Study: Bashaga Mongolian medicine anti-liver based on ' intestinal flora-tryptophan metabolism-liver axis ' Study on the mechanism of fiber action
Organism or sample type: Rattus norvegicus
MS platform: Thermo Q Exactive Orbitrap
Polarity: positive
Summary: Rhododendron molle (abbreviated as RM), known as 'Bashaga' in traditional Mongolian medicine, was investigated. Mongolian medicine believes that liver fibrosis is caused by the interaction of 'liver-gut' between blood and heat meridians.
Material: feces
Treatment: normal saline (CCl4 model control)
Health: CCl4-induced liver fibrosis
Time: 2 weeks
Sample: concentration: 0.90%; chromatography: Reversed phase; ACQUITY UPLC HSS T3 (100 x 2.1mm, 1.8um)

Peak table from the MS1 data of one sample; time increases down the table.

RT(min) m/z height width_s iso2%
1.67 190.9878 1.8e5 19 -
1.71 105.9353 1.3e5 25 -
1.75 183.9694 1.7e5 17 -
1.75 206.9589 1.2e5 17 -
1.75 164.0920 9.3e4 9 -
1.78 217.0685 3.7e5 19 -
1.78 127.0757 9.8e4 42 -
1.85 142.9593 1.7e6 55 -
1.85 140.9619 1.3e6 36 21
1.85 287.8890 1.2e6 8 -
1.85 145.9547 1.1e6 36 -
1.85 160.9698 8.2e5 32 -
1.85 229.9749 7.8e5 17 -
1.85 305.8996 7.0e5 8 -
1.85 282.8836 6.6e5 21 -
1.85 182.9621 6.5e5 64 -
1.85 141.9529 6.4e5 12 -
1.85 259.8945 6.1e5 25 -
1.85 158.9724 5.5e5 25 -
1.85 141.9635 5.1e5 19 -
1.85 114.9567 5.0e5 34 -
1.85 177.9800 4.8e5 32 -
1.85 236.8781 3.6e5 21 -
1.85 160.9644 3.4e5 32 -
1.85 117.9802 3.1e5 32 -
1.85 115.9798 2.9e5 25 -
1.85 377.0168 2.6e5 28 -
1.85 305.0069 2.4e5 13 -
1.85 277.9051 2.3e5 10 -
1.85 116.9665 2.2e5 13 -
1.85 116.9521 2.0e5 44 -
1.85 201.8650 1.9e5 27 -
1.85 141.9663 1.8e5 30 -
1.85 178.9751 1.8e5 17 -
1.85 121.9665 1.7e5 21 -
1.85 129.9589 1.6e5 36 -
1.85 113.9674 1.6e5 17 -
1.85 296.0145 1.6e5 21 -
1.85 193.9303 1.6e5 23 -
1.85 234.9536 1.6e5 13 -
1.85 161.0963 1.5e5 47 -
1.85 219.8760 1.4e5 21 -
1.85 119.9756 1.4e5 30 -
1.85 114.9486 1.3e5 30 -
1.85 211.9313 1.3e5 34 -
1.85 222.4628 1.3e5 19 -
1.85 179.9803 1.1e5 25 -
1.85 170.9735 1.1e5 17 -
1.85 132.9675 1.1e5 23 -
1.85 153.9981 1.1e5 17 -
1.85 119.0859 1.1e5 17 -
1.85 139.0755 1.1e5 44 -
1.85 163.0392 1.0e5 42 -
1.85 221.1538 9.5e4 23 -
1.85 209.0598 9.3e4 21 -
1.85 381.8007 9.3e4 17 -
1.85 102.9487 9.3e4 23 -
1.85 167.1069 9.2e4 10 -
1.89 212.1032 1.1e6 10 -
1.89 201.9724 2.2e5 43 -
1.89 165.9629 9.7e4 36 -
1.92 183.0807 3.0e5 80 -
1.92 109.1017 1.6e5 38 -
1.92 178.0500 1.5e5 47 -
1.92 283.1490 1.3e5 32 -
1.92 277.1801 1.3e5 21 -
1.92 296.1446 1.2e5 42 -
1.96 219.0978 8.3e5 10 -
1.96 205.0862 3.5e5 53 -
1.96 172.0607 3.3e5 38 -
1.96 140.0821 2.4e5 10 -
1.96 271.2632 1.8e5 44 -
1.96 164.0343 1.5e5 44 -
1.96 207.9654 1.4e5 40 -
1.96 311.0061 1.2e5 8 -
1.96 247.9855 1.0e5 17 -
1.96 132.9697 1.0e5 25 -
1.99 150.0270 2.5e5 80 -
1.99 172.1082 1.9e5 15 -
2.03 174.0764 1.3e6 13 -
2.03 162.0763 7.5e5 21 -
2.03 137.9644 4.6e5 62 -
2.03 224.1396 3.3e5 13 -
2.03 116.9666 2.6e5 27 -
2.03 179.9717 2.0e5 44 -
2.03 188.1033 1.9e5 10 -
2.03 156.9664 1.6e5 13 -
2.03 147.9521 1.1e5 21 -
2.06 295.0113 1.8e6 25 -
2.06 264.8731 1.8e6 21 -
2.06 136.9534 1.5e6 21 -
2.06 276.8970 1.1e6 30 -
2.06 107.9510 8.9e5 42 -
2.06 135.9456 8.6e5 23 -
2.06 246.8625 7.0e5 21 -
2.06 162.9690 6.5e5 13 -
2.06 125.9614 4.3e5 34 -
2.06 119.9513 3.4e5 55 -
2.06 262.9851 2.8e5 13 -
2.06 253.8808 2.8e5 25 -
